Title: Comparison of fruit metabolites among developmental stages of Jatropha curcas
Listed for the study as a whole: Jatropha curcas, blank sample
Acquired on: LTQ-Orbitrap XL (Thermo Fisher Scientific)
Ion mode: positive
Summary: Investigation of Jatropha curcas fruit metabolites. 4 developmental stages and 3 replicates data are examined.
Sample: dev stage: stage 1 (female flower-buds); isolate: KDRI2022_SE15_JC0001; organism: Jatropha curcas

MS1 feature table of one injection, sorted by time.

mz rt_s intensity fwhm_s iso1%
307.190 2237 1.1e5 12 18
235.169 2237 9.0e4 10 -
333.203 2239 7.2e5 18 20
241.180 2240 2.6e5 12 14
259.190 2240 1.8e5 12 11
783.395 2242 4.6e5 19 42
271.188 2242 2.3e5 63 15
265.180 2242 1.9e5 10 15
266.232 2242 1.9e5 64 14
250.209 2242 1.1e5 45 -
223.133 2247 8.3e4 11 -
272.258 2249 8.3e4 13 19
357.227 2253 8.0e4 11 15
325.201 2262 3.6e5 11 23
313.237 2262 2.1e5 22 19
496.339 2264 1.9e5 35 30
879.546 2264 1.2e5 13 45
452.277 2264 8.9e4 63 -
1139.651 2266 1.4e5 623 -
1119.725 2266 1.1e5 275 -
328.248 2268 3.5e5 11 25
349.177 2268 1.1e5 15 23
522.355 2270 1.6e5 33 30
471.346 2273 4.8e5 13 32
489.357 2273 2.3e5 13 31
453.336 2273 1.8e5 13 27
417.240 2273 1.6e5 60 -
933.593 2273 1.0e5 16 64
951.604 2275 1.8e5 16 55
455.352 2275 8.6e4 11 -
295.226 2281 6.9e5 18 19
330.264 2281 5.9e5 15 21
351.193 2281 1.1e5 15 25
344.279 2281 9.9e4 15 28
235.185 2281 9.0e4 39 -
435.250 2282 4.7e5 69 21
369.263 2282 3.0e5 11 22
335.219 2282 2.6e5 16 19
409.256 2282 1.3e5 11 22
389.229 2286 2.7e5 11 24
463.232 2286 1.2e5 15 31
405.203 2286 7.9e4 11 24
483.271 2290 3.1e5 30 21
465.261 2290 2.9e5 30 25
449.229 2290 2.1e5 28 26
275.200 2291 6.1e5 13 18
311.221 2291 3.9e5 13 20
199.133 2291 1.4e5 13 8
311.258 2291 1.0e5 28 18
195.138 2291 9.3e4 13 -
333.203 2293 7.4e5 13 20
643.417 2293 3.6e5 9 41
349.177 2293 2.9e5 11 20
818.412 2293 1.8e5 1183 -
213.148 2293 1.4e5 13 15
447.250 2293 8.0e4 26 21
739.368 2295 2.7e5 11 47
327.008 2307 1.1e5 17 7
951.604 2312 8.1e4 30 -
696.416 2314 5.7e5 13 34
679.389 2314 4.6e5 13 31
476.277 2314 1.5e5 13 18
661.379 2316 2.1e5 11 31
499.326 2316 2.0e5 10 23
701.371 2316 2.0e5 11 32
355.284 2316 1.6e5 13 22
275.200 2320 2.0e5 11 17
293.211 2322 3.8e5 11 18
333.203 2322 2.3e5 13 22
328.248 2322 1.9e5 11 16
489.284 2329 8.4e5 17 30
529.277 2329 4.1e5 17 27
811.918 2329 2.6e5 991 -
524.321 2329 1.7e5 15 34
545.250 2329 1.3e5 17 27
1140.655 2329 9.9e4 683 -
359.076 2337 4.4e5 13 22
251.164 2337 1.4e5 11 20
352.248 2337 9.8e4 9 18
313.237 2339 1.9e5 11 -
865.567 2339 1.0e5 13 54
351.253 2341 4.1e5 11 21
235.175 2341 8.4e4 45 -
331.188 2343 9.4e4 11 -
449.253 2344 4.1e5 17 28
309.206 2344 3.3e5 12 19
291.195 2344 1.2e5 13 23
256.300 2346 9.4e4 43 -
432.238 2348 7.5e5 13 26
415.211 2348 7.2e5 13 27
577.276 2348 6.4e5 15 29
335.258 2348 4.4e5 15 21
446.253 2348 3.4e5 13 27
617.269 2348 2.2e5 15 29
453.167 2348 2.2e5 15 26
460.269 2348 2.0e5 13 29
437.193 2348 1.8e5 15 25
790.242 2348 1.2e5 13 35
317.121 2348 8.5e4 10 27
612.314 2350 4.4e5 15 27
330.264 2356 1.2e5 13 22
335.219 2358 2.1e5 11 21
696.416 2362 1.3e5 11 32
907.577 2363 1.1e5 37 -
351.253 2365 9.2e4 13 15
291.195 2371 4.6e5 11 21
345.182 2371 3.4e5 9 19
328.248 2375 6.9e5 13 22
695.342 2375 6.4e5 21 43
275.200 2375 6.3e5 11 18
349.177 2375 2.1e5 13 20
643.417 2375 1.8e5 11 41
195.601 2375 1.3e5 11 25
367.248 2377 1.3e5 13 19
349.237 2378 1.2e5 11 16
645.433 2382 1.1e5 13 48
307.190 2384 8.1e4 13 24
351.193 2386 4.2e5 13 19
336.253 2386 1.2e5 13 23
607.456 2386 1.2e5 10 36
354.263 2386 9.6e4 15 25
344.279 2386 8.1e4 10 -
213.148 2388 6.7e5 13 13
647.449 2388 5.3e5 10 42
195.138 2388 4.0e5 13 12
277.216 2388 3.3e5 13 23
763.368 2394 1.7e5 15 45
616.176 2394 8.4e4 46 -
297.242 2397 1.0e5 26 -
307.190 2405 1.1e5 11 16
311.221 2406 4.4e5 12 18
275.200 2406 3.1e5 12 20
343.266 2410 1.4e5 46 25
432.781 2410 9.5e4 14 52
902.511 2412 3.8e5 14 44
451.754 2412 2.8e5 14 54
459.740 2412 1.5e5 16 43
895.597 2412 1.1e5 12 49
883.528 2412 8.7e4 11 118
443.765 2413 1.4e5 14 41
330.336 2413 1.0e5 40 25
349.237 2415 1.3e5 13 23
213.148 2419 2.4e5 13 14
672.416 2419 2.2e5 11 39
655.389 2419 1.9e5 13 38
295.226 2419 1.8e5 14 18
330.264 2419 1.4e5 11 25
195.138 2419 1.4e5 11 13
288.253 2420 2.0e5 14 21
335.219 2420 1.5e5 11 18
504.308 2422 2.2e5 13 26
955.578 2431 1.6e5 9 55
500.274 2433 1.0e5 14 23
511.290 2439 2.9e5 11 29
546.327 2439 1.8e5 11 25
447.250 2439 1.6e5 35 22
529.300 2439 1.1e5 11 33
309.206 2444 4.8e5 13 18
291.195 2444 3.7e5 13 19
350.232 2444 8.6e4 11 23
863.551 2448 2.1e5 17 -
277.138 2448 1.3e5 15 29
515.321 2450 4.3e5 11 28
335.258 2450 3.1e5 15 20
553.277 2450 2.7e5 15 32
1046.662 2450 1.5e5 11 53
1051.618 2450 1.4e5 11 54
261.221 2450 1.1e5 11 17
1123.595 2450 8.2e4 11 53
537.303 2451 6.8e5 15 28
393.261 2451 1.4e5 11 16
235.185 2457 1.1e5 81 -
821.540 2459 9.2e4 14 59
818.914 2463 1.3e5 967 -
551.351 2465 1.1e5 362 -
335.219 2472 5.8e5 13 18
313.237 2472 5.7e5 13 19
277.216 2472 2.9e5 13 20
330.264 2474 1.8e5 13 19
672.416 2476 2.0e5 11 28
655.390 2476 9.6e4 11 34
677.371 2476 9.5e4 11 35
478.293 2480 3.5e5 13 27
269.175 2483 1.7e5 11 15
532.348 2485 5.9e5 13 31
353.268 2485 4.4e5 13 22
309.206 2485 3.0e5 13 19
331.188 2485 1.7e5 13 20
537.303 2487 2.5e5 13 27
515.321 2487 2.0e5 11 28
497.311 2487 9.8e4 13 23
553.277 2487 7.9e4 15 37
433.258 2491 2.1e5 17 23
651.316 2491 1.9e5 13 43
267.195 2495 1.4e5 11 17
275.200 2496 2.7e5 13 18
186.596 2496 1.4e5 9 19
814.487 2496 8.2e4 13 52
315.193 2498 4.1e5 13 20
518.324 2498 2.7e5 19 31
949.749 2498 2.1e5 11 60
475.378 2498 1.9e5 13 35
607.397 2498 1.8e5 11 39
767.582 2498 1.5e5 11 49
331.167 2498 1.0e5 11 19
421.346 2500 1.8e5 13 28
310.238 2500 1.6e5 11 18
170.096 2504 1.0e5 43 13
553.425 2510 2.4e5 8 41
601.265 2510 1.5e5 15 40
579.283 2512 7.3e5 15 30
596.309 2512 4.9e5 15 28
561.272 2512 2.0e5 17 33
450.285 2513 9.6e4 17 29
651.316 2515 1.5e5 13 39
341.250 2515 8.4e4 36 24
295.226 2521 4.5e5 11 18
313.237 2521 3.4e5 11 16
335.219 2521 1.4e5 13 19
553.425 2527 3.1e5 9 37
492.308 2527 1.7e5 15 27
351.253 2528 7.7e5 13 22
391.245 2528 4.6e5 11 23
407.219 2528 1.1e5 11 22
421.346 2532 1.3e5 13 34
457.367 2534 6.1e5 13 33
275.200 2546 2.9e5 14 20
293.211 2548 8.0e5 14 21
311.221 2548 1.7e5 12 20
334.237 2548 9.6e4 12 18
331.188 2554 7.7e5 13 18
639.386 2554 1.3e5 9 42
340.248 2554 1.0e5 11 -
309.206 2555 8.2e5 11 21
326.232 2555 4.5e5 11 17
291.195 2555 1.7e5 13 21
347.162 2555 1.7e5 13 14
325.237 2567 2.8e5 14 20
819.525 2567 1.2e5 16 59
507.269 2577 1.9e5 45 24
502.313 2577 9.8e4 39 24
467.276 2581 5.4e5 37 23
313.273 2581 4.0e5 39 21
614.329 2581 3.4e5 24 33
619.285 2581 2.4e5 24 29
579.292 2583 6.7e5 21 28
337.273 2583 4.0e5 21 24
1081.583 2583 1.2e5 19 54
1108.563 2583 8.0e4 17 92
449.266 2586 1.1e5 39 25
513.305 2588 2.4e5 13 28
548.342 2588 8.4e4 13 32
407.279 2600 3.9e5 12 24
275.200 2604 5.2e5 17 17
315.193 2604 5.1e5 15 19
607.396 2604 1.3e5 15 35
331.167 2604 1.2e5 15 22
499.326 2606 2.9e5 13 31
534.363 2608 3.8e5 13 31
355.284 2608 1.9e5 13 22
539.319 2608 1.6e5 13 27
517.337 2608 8.1e4 11 29
235.185 2613 8.0e4 50 17
476.277 2617 2.1e5 26 -
347.219 2619 6.3e5 13 21
342.263 2621 3.4e5 13 23
325.237 2621 1.9e5 21 18
363.193 2621 8.9e4 13 22
811.417 2625 8.2e5 1185 -
782.569 2630 1.2e5 528 -
506.324 2636 6.7e5 17 27
756.553 2636 6.5e5 564 -
557.456 2636 1.7e5 12 37
393.240 2636 1.0e5 34 15
528.306 2636 9.4e4 15 30
689.511 2636 8.2e4 451 -
757.557 2646 2.8e5 566 24
353.268 2646 2.0e5 11 23
393.261 2646 1.0e5 11 25
295.226 2649 3.8e5 15 18
328.248 2653 1.8e5 13 23
333.203 2655 4.4e5 13 18
454.292 2655 2.9e5 19 26
311.221 2655 1.7e5 13 20
342.264 2655 1.0e5 13 -
294.214 2657 1.2e5 13 7
315.193 2657 1.1e5 13 26
321.242 2660 8.1e4 11 25
777.514 2662 8.0e4 15 50
353.268 2666 3.0e5 11 22
393.261 2666 1.1e5 13 22
540.946 2677 7.5e5 849 -
788.607 2686 1.3e5 580 20
541.280 2688 3.5e5 783 -
545.943 2690 1.2e5 787 87
607.290 2692 2.1e5 12 43
365.268 2692 9.1e4 15 27
423.310 2696 8.7e4 15 25
277.216 2700 8.2e5 15 19
336.253 2702 2.4e5 11 19
542.321 2707 1.6e5 32 -
317.208 2714 3.9e5 13 20
1039.672 2714 2.3e5 19 61
611.427 2714 1.1e5 10 41
1128.613 2717 8.2e4 28 76
358.368 2721 1.5e5 68 24
235.185 2721 8.3e4 26 -
349.235 2723 1.2e5 13 21
336.253 2724 1.1e5 11 14
277.180 2732 8.5e4 11 19
317.208 2741 1.5e5 11 19
277.216 2756 2.1e5 13 18
742.473 2758 1.0e5 13 38
581.299 2764 1.1e5 19 30
598.325 2764 9.7e4 17 26
353.269 2771 2.4e5 11 22
235.175 2771 8.2e4 25 -
375.250 2773 1.3e5 13 25
747.429 2775 8.1e4 13 43
261.170 2777 1.3e5 13 13
742.474 2777 1.1e5 13 40
882.542 2786 1.2e5 11 52
322.274 2803 1.0e5 13 21
235.185 2805 8.4e4 49 17
295.227 2809 9.6e4 15 15
279.159 2824 1.5e5 27 16
393.240 2839 1.4e5 66 -
297.242 2845 6.0e5 23 20
279.232 2845 2.2e5 23 22
338.269 2845 1.2e5 13 22
1026.529 2847 1.2e5 39 101
451.265 2849 8.3e4 43 13
1041.509 2851 7.9e4 35 56
415.224 2854 3.8e5 29 21
865.463 2854 3.8e5 26 47
520.340 2854 3.4e5 53 28
349.274 2860 4.3e5 22 27
450.261 2860 3.9e5 37 -
455.217 2860 2.0e5 41 21
261.221 2860 1.6e5 25 23
102.091 2861 6.5e5 7 -
647.543 2863 1.1e5 13 37
721.562 2863 1.1e5 15 43
959.828 2863 7.9e4 11 71
102.091 2877 6.6e5 16 -
102.091 2886 8.0e5 16 -
226.159 2888 9.5e4 13 17
102.091 2900 8.1e5 25 -
353.268 2900 1.1e5 13 19
391.284 2919 2.4e5 55 -
543.404 2924 1.2e5 13 37
235.175 2924 8.7e4 29 -
102.091 2926 6.9e5 17 -
235.185 2926 8.3e4 73 13
327.271 2942 1.2e5 463 20
307.227 2946 1.4e5 10 19
324.290 2980 2.2e5 13 24
943.518 2980 9.3e4 17 47
457.368 2984 2.0e5 17 35
439.357 2986 1.7e5 15 29
415.224 2991 9.5e4 43 24
102.091 2993 5.2e5 9 -
235.175 2993 8.3e4 26 -
938.563 2999 1.1e5 17 -
228.232 3003 8.5e4 17 14
355.284 3012 4.3e5 11 22
337.274 3014 7.9e5 11 24
961.844 3014 3.2e5 11 70
649.559 3014 3.0e5 11 42
723.578 3014 1.8e5 13 40
706.538 3014 9.4e4 218 42
522.379 3016 1.1e5 11 -
461.330 3028 2.0e5 202 21
1098.887 3030 1.9e5 27 69
700.599 3030 1.3e5 403 -
643.588 3030 1.1e5 222 39
621.342 3030 1.0e5 9 35
1124.681 3032 6.2e5 832 -
235.185 3037 8.1e4 105 -
424.363 3044 8.1e4 14 16
309.243 3049 1.2e5 13 23
102.091 3053 3.9e5 18 -
620.452 3055 8.7e4 19 41
235.186 3077 8.9e4 78 -
102.091 3081 3.4e5 10 -
310.311 3086 3.1e5 39 21
675.677 3086 1.3e5 27 40
338.333 3089 8.7e4 27 -
650.627 3094 1.2e5 29 41
235.186 3099 8.2e4 76 18
102.091 3106 3.4e5 123 -
280.264 3114 1.9e5 14 22
284.295 3123 4.4e5 33 20
1286.169 3123 8.1e4 275 -
336.326 3141 1.5e5 18 23
235.175 3143 8.1e4 16 -
607.291 3153 1.1e5 23 36
466.535 3155 4.0e5 284 35
699.596 3164 2.8e5 405 -
339.253 3172 9.5e4 13 19
